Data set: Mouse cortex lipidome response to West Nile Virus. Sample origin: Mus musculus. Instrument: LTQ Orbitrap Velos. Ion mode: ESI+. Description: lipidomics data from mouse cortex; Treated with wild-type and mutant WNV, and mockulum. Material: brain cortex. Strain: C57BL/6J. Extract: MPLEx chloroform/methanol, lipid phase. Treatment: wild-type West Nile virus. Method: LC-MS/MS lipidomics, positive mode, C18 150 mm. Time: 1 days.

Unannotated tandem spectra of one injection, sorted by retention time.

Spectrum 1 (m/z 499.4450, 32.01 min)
strong (>30%): 289.1346
medium (5-30%): 329.2415 233.0723 107.9667

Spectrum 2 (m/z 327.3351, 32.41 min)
strong (>30%): 257.2662 256.2624 233.0356 153.0698 98.9840
medium (5-30%): 309.0680 251.0465 229.1009 228.0920 215.0685 171.0806 164.9202 128.9545

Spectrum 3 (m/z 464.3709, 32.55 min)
strong (>30%): 464.3665 447.3012 446.3187 381.2558 171.1371
medium (5-30%): 440.3144 424.8753 380.2520 363.2424 323.3128 296.1307 235.0820 210.0851 209.0733 208.0704 181.0586 145.0771 128.9532

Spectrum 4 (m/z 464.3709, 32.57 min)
strong (>30%): 464.3678 447.2547 446.3419 419.4170
medium (5-30%): 448.2859 422.7214 404.2242 381.3187 380.1992 363.2750 323.3824 171.1227
weak (<5%): 418.2556 406.3285 378.8453

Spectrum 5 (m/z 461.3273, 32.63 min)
strong (>30%): 444.3109 443.3132 322.3011
medium (5-30%): 378.2528 360.2675 208.0922 206.0240

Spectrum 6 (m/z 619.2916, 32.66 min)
strong (>30%): 589.2891 563.2270
medium (5-30%): 507.2214 473.3770 417.1898 361.2711

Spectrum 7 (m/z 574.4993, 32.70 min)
strong (>30%): 439.3763 385.3308
medium (5-30%): 568.6078 566.3741 511.4405 421.3679 367.3223 349.3117 348.8599 214.1883 163.9252 142.8513 128.9534 99.0395 92.0331 90.0322

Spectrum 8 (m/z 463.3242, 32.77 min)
strong (>30%): 446.2672 445.3256
medium (5-30%): 444.3246 380.2274 379.1998 362.2094 323.2718 322.2662 210.0898 207.9739

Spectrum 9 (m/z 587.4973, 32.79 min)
strong (>30%): 570.4630 569.4034 529.2850 527.0069 524.4075 503.1084 393.3462
medium (5-30%): 544.3684 543.4886 542.3188 527.6785 523.2043 502.1128 499.3396 498.4169 452.3441 376.2252 339.0749

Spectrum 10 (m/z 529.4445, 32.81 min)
strong (>30%): 511.4267
medium (5-30%): 521.0164 513.2828 512.3462 493.3779 471.2513
weak (<5%): 485.7961 469.2924

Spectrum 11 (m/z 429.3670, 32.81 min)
strong (>30%): 208.9524 98.9840
medium (5-30%): 412.2758 359.0270 346.2285 341.0168 318.9216
weak (<5%): 206.0724

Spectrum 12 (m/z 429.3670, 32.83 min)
strong (>30%): 318.8586
medium (5-30%): 412.3777 340.9717 208.8597

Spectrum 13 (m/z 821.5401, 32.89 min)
strong (>30%): 184.0728
medium (5-30%): 697.4936 680.5039 603.3178 602.3015 385.1529 384.1517 185.0763
weak (<5%): 723.5212 674.7712 125.1583

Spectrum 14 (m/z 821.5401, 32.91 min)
strong (>30%): 821.5474 803.5812 680.5759 603.3611
medium (5-30%): 778.5203 777.5103 762.5406 736.4332 723.6539 697.6173 604.5339 602.2896 385.1329 384.1789
weak (<5%): 785.6669 737.3907 574.1572 184.0004

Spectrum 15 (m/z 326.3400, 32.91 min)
strong (>30%): 326.3409
weak (<5%): 266.9887 256.2628 251.0457 233.0362 229.0996 164.9200 153.0693 128.9534

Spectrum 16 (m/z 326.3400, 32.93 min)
strong (>30%): 309.2602 308.1722 281.1994 267.1471 266.0312
medium (5-30%): 290.2856 280.3104 244.0665 241.1055 238.1202 214.1393 163.1093 156.1868 143.0266 128.8771 124.0914 97.0251
weak (<5%): 201.0439

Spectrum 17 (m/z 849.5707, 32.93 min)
strong (>30%): 219.1734
medium (5-30%): 813.3884 350.1700 334.3379 189.1594 184.0732
weak (<5%): 709.4644 500.1792 387.4415 374.2285 336.3089 318.2143 310.7810 275.1642 210.8589 193.8058 106.8463

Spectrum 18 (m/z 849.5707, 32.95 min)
strong (>30%): 786.5154 568.3903 350.1570
medium (5-30%): 831.5652 806.5038 762.5872 730.4149 664.4827 567.6675 219.1121
weak (<5%): 817.5620 791.0819 751.6243 666.9348

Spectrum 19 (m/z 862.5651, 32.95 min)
strong (>30%): 819.4755 775.5200 721.4995 219.1737 207.9974 184.0731 163.1112
medium (5-30%): 739.5071 703.4928 677.5421 655.5626 593.2700 491.2459 220.1770 164.1150 120.9655 110.0215 107.0489

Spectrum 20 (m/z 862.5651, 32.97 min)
strong (>30%): 844.5388 819.5247 775.5414 593.3881 592.1703
medium (5-30%): 845.1786 826.5323 739.5621 721.5173 677.6687 655.6121 649.3358 648.1898 640.5686 498.2512 207.9041
weak (<5%): 777.3759 764.6847

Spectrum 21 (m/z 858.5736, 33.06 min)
strong (>30%): 207.9976 184.0729
medium (5-30%): 673.5134 124.9998 120.9659 110.0212
weak (<5%): 651.5344

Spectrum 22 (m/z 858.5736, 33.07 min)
strong (>30%): 840.5389 771.4852 673.5398
medium (5-30%): 760.6254 651.5377 207.9043 184.0609
weak (<5%): 691.6265

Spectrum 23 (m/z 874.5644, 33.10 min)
strong (>30%): 856.6178 787.5574 689.5699
medium (5-30%): 865.1108 857.5989 855.9817 838.6339 831.4092 815.6473 814.6453 789.1986 746.4874 733.5310 717.4912 688.5302 678.6105 524.4857 506.5088

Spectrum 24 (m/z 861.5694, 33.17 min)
strong (>30%): 592.2323
medium (5-30%): 852.6595 843.5923 802.4812 774.5652 648.2640 498.2906
weak (<5%): 844.4519 676.6514 643.4436

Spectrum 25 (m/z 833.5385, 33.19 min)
strong (>30%): 219.1736 163.1113 107.0489
medium (5-30%): 661.2996 549.1388 546.2564 498.2205 380.1808 213.0907 184.0728

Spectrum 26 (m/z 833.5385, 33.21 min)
strong (>30%): 815.4910 746.6071 704.5293 648.1422 592.2687
medium (5-30%): 801.7344 790.4127 789.4497 774.5017 745.7261 735.5415 649.1157 588.4708 492.3499 486.4049 430.0170 356.1517 341.1943

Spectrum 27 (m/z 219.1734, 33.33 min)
strong (>30%): 177.1662 163.1521
medium (5-30%): 203.1665 201.2199 183.1740 161.1798 149.0627

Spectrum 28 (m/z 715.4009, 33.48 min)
strong (>30%): 715.4019 603.2767
medium (5-30%): 659.3395 547.2145

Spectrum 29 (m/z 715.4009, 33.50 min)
strong (>30%): 715.4091 659.3282
medium (5-30%): 603.2688

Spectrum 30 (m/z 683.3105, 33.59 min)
strong (>30%): 666.3622
medium (5-30%): 665.7232 638.3132 623.3782 597.8299 563.2697
weak (<5%): 541.1362

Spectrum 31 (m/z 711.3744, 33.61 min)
strong (>30%): 693.6244 653.3768 652.4532 626.2267 613.5875
medium (5-30%): 694.4468 681.1024 678.8099 666.7872 657.7052 651.5085 625.5994 612.7462 590.6583 579.6791 577.4454 465.2695 313.3387

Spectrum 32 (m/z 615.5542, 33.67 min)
strong (>30%): 557.4747
medium (5-30%): 598.5237 597.7558 278.1938

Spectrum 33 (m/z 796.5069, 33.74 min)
strong (>30%): 184.0728
medium (5-30%): 613.4772 364.2591 315.1934 266.2838 217.1227 146.9816
weak (<5%): 206.0724 133.0644

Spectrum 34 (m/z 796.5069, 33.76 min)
strong (>30%): 778.5823 753.4758 737.6029 655.5802
medium (5-30%): 779.7064 760.9750 736.3981 735.3679 713.2687 698.6022 673.4983 613.5699 574.5124 473.4394 433.4525 364.3584 184.0701 183.1525

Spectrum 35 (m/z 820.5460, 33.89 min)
strong (>30%): 820.5391 802.5983 777.4868 761.5251 679.5244 184.0178
medium (5-30%): 784.5653 722.5911 637.6508
weak (<5%): 733.5410 552.5039

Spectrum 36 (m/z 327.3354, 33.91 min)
strong (>30%): 98.9840
medium (5-30%): 251.0434 233.0348 224.9799 215.0676 174.9916 171.0786 164.9195 153.0700 97.1004
weak (<5%): 312.0942 268.7390 260.7840 112.1444

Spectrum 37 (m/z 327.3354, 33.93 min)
strong (>30%): 250.9150
medium (5-30%): 309.1389 281.2611 268.2823 267.2430 253.1220 174.9476

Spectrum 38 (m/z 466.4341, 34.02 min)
strong (>30%): 422.7780 312.3241 310.2274 294.3145 272.7660 128.9529
medium (5-30%): 304.1343 177.1566

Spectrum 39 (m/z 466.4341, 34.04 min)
strong (>30%): 466.4340 448.4168 421.3752
medium (5-30%): 449.2538 434.3884 431.4111 422.3849 409.1683 408.4473 406.4217 403.3648 396.1669 391.9656 380.8697 310.3168 224.9854 113.0468
weak (<5%): 329.1500

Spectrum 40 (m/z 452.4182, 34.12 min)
strong (>30%): 174.1482
medium (5-30%): 196.1297 128.9532

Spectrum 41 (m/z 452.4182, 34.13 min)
strong (>30%): 435.3982 434.3738 407.3174
medium (5-30%): 436.1275 416.3218 409.2884 394.2821 393.2756 392.2815 380.4626 366.9722 365.0398 352.2007 336.0975 316.0927 293.2682 239.1151 174.0854

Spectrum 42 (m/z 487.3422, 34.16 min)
strong (>30%): 487.3474 470.3385 469.3571 348.3279
medium (5-30%): 471.2743 404.2707 386.2503 207.9897

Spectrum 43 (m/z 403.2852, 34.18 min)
strong (>30%): 386.3073 320.2148
medium (5-30%): 206.0357 170.0740
weak (<5%): 264.3216

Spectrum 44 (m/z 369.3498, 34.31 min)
strong (>30%): 351.2741 327.0630 287.2256 273.2379 259.2233 257.2931 243.1543 233.1714 215.1018 203.2059 189.0943 175.1609 161.0927 147.0993 135.1149
medium (5-30%): 352.3492 219.2416 217.2358

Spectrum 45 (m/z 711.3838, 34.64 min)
strong (>30%): 693.6074 692.7365 690.0226 666.4200 657.4952 629.7789 613.6694 612.6150 591.8246 309.3207
medium (5-30%): 667.5853 652.2260 646.7858 636.4662 625.3152 587.7545 567.3533 398.9110

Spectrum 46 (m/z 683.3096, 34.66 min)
strong (>30%): 666.2927 638.3510
medium (5-30%): 666.9892 665.4019 664.6804 625.1078 598.1864 595.3945 565.0193 563.6555 549.8096 442.2794 414.1853 403.2682 399.2819 381.8446 297.2346 215.0724

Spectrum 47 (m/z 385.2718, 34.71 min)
strong (>30%): 367.3335 293.2393 187.1089 185.1447 173.0187 171.1287 169.1387 161.0864 159.0865 147.0711 145.0173 143.0391 133.0596 131.0625 129.0750 119.0831 117.0535 91.1264

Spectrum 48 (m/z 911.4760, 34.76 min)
strong (>30%): 911.4780 509.2030
medium (5-30%): 527.2130
weak (<5%): 583.2384 561.2568 373.2103 176.9919 124.9371

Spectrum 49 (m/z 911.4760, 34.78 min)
strong (>30%): 509.2122
medium (5-30%): 510.2126

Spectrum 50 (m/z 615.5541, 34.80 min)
strong (>30%): 598.5334 597.6794 571.2953 557.5765 234.1250
medium (5-30%): 555.3552 541.3348 532.5632 528.1375 517.6309 490.1852 376.1182 360.0768 359.1968 330.8334 323.2140 319.2640 193.9789

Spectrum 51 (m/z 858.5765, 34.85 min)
strong (>30%): 840.5984 771.4907 673.5874
medium (5-30%): 822.6171 760.6638 678.5544 651.6459 524.3842 184.0051
weak (<5%): 662.5571 362.2460 207.9255

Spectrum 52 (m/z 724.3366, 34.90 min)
strong (>30%): 626.5574 625.5031
medium (5-30%): 714.8810 706.5049 705.4663 680.8677 678.6229 665.5111 662.1526 651.6279 639.2802 603.6350 437.2691 340.0509
weak (<5%): 643.7903 554.4901 367.1776 285.1718

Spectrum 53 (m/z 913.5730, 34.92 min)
strong (>30%): 511.2019 510.2141 509.1845 386.2415 385.2242
medium (5-30%): 895.4871 894.5656 868.5533 826.6008 529.3284 512.3373
weak (<5%): 850.5465 828.4786 528.2593

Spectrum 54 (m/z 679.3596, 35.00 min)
strong (>30%): 662.5316 661.5615 660.9406 357.1985
medium (5-30%): 636.4311 633.3854 608.4447 593.7865 565.6758 505.4895 463.2242 462.2552 458.4016 457.1618 377.1538 369.2759 328.7945 196.9492

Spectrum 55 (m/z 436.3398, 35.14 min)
strong (>30%): 171.1486 154.1222 149.0229 98.9840
medium (5-30%): 381.9770 358.1804 312.3258 251.0444 235.1024 212.9475 210.9504 204.2143 172.1525 155.1257

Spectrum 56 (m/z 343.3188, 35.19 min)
strong (>30%): 325.3510 283.2848 260.8423 255.2033 203.1855
medium (5-30%): 327.1383 312.2687 300.8468 297.3517 265.1997 258.0255 245.0086 243.1255 231.1790 207.2186 179.1187 122.9268 85.1199

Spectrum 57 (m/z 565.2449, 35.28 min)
strong (>30%): 509.1935
medium (5-30%): 453.1111 335.1487 279.0467 271.1382

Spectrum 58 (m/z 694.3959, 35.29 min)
strong (>30%): 662.3543 651.1750 638.5110 637.1796 621.4068 551.5309 353.1568
medium (5-30%): 676.4920 668.8022 657.1916 652.0946 634.4100 633.5369 631.5547 609.0196 584.0588 437.2010 331.1216

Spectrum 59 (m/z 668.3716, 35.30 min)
strong (>30%): 623.3143 511.1900
medium (5-30%): 622.3113 510.1866 455.1257 454.1250 453.1177 435.1582 434.1562 433.1530 336.1786 280.1170 279.1142 272.2082 224.0543 223.0511
weak (<5%): 271.2050 225.0569

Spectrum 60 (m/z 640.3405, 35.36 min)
strong (>30%): 623.3859 622.4851 584.2725 583.2741 549.3763 538.9991 433.3096 388.1476
medium (5-30%): 624.1136 558.3294 522.2184 440.2600 434.3101 397.6971 396.6819 357.3903 327.9551 192.1607

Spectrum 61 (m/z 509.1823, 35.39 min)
strong (>30%): 453.1353
medium (5-30%): 397.0700 279.1090 223.0076

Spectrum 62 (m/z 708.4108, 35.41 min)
strong (>30%): 690.5233 689.2954 567.8550 449.5427 372.3480 326.3327 317.0314 208.1799
medium (5-30%): 623.5483 565.1125 518.6672 368.0293 300.0744

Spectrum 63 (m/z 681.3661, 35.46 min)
strong (>30%): 622.3937 621.6296 341.2708
medium (5-30%): 664.2827 626.3483 623.5346 618.6290 615.4825 609.6440 565.3063 561.6179 554.6379 475.1863 370.3600 359.1165 309.0630 295.3702 279.1839

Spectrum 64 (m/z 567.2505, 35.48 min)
strong (>30%): 511.1338 510.1770
medium (5-30%): 512.1236 509.3044 455.1581 454.2677 379.0620 378.1889 377.1191 352.2490 337.2705 336.2968 335.2296 273.2995 272.1038
weak (<5%): 280.9134 279.2394

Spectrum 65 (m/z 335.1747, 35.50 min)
strong (>30%): 279.0952 271.1347 243.1721
medium (5-30%): 281.1607 277.1193 223.0143 215.2171 213.2345
weak (<5%): 283.1299 205.0025

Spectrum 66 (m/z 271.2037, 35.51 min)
strong (>30%): 215.1333 158.9903
medium (5-30%): 243.2800 187.1198 131.0276
weak (<5%): 247.8621

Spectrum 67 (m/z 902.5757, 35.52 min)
strong (>30%): 815.5443
medium (5-30%): 893.1255 870.4038 861.2426 819.2175 816.8850 772.7469 457.2908 302.0089 267.2845
weak (<5%): 630.3135

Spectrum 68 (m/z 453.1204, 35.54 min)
strong (>30%): 453.1219 397.0596 241.0622 223.0517
medium (5-30%): 297.1248 279.1144 175.0154 159.0804

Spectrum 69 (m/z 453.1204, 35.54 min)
strong (>30%): 397.0048
medium (5-30%): 279.1448 222.9652

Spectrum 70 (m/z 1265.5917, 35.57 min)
strong (>30%): 645.3582 644.3250 643.3471

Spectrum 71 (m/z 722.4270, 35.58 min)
strong (>30%): 704.4746 660.2556 649.7054 579.7415 481.4749
medium (5-30%): 447.9783 396.4437

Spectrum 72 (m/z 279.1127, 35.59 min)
strong (>30%): 223.0402
medium (5-30%): 224.1076 215.1701 137.1377

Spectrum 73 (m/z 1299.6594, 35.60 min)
strong (>30%): 1285.3107 1272.5573 1241.1143 1170.9053 1168.6179 1129.9891 969.4722 925.7158 831.7975 774.2742 755.8843 719.2289 679.5052 678.2028 599.3398
medium (5-30%): 1062.1119 868.2188 681.7045

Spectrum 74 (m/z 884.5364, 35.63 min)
strong (>30%): 184.0728
medium (5-30%): 825.2691 797.5067 510.1686 509.1627 397.0434 341.3040 264.9892 185.0769 106.8458
weak (<5%): 531.1496 506.9898 400.1975
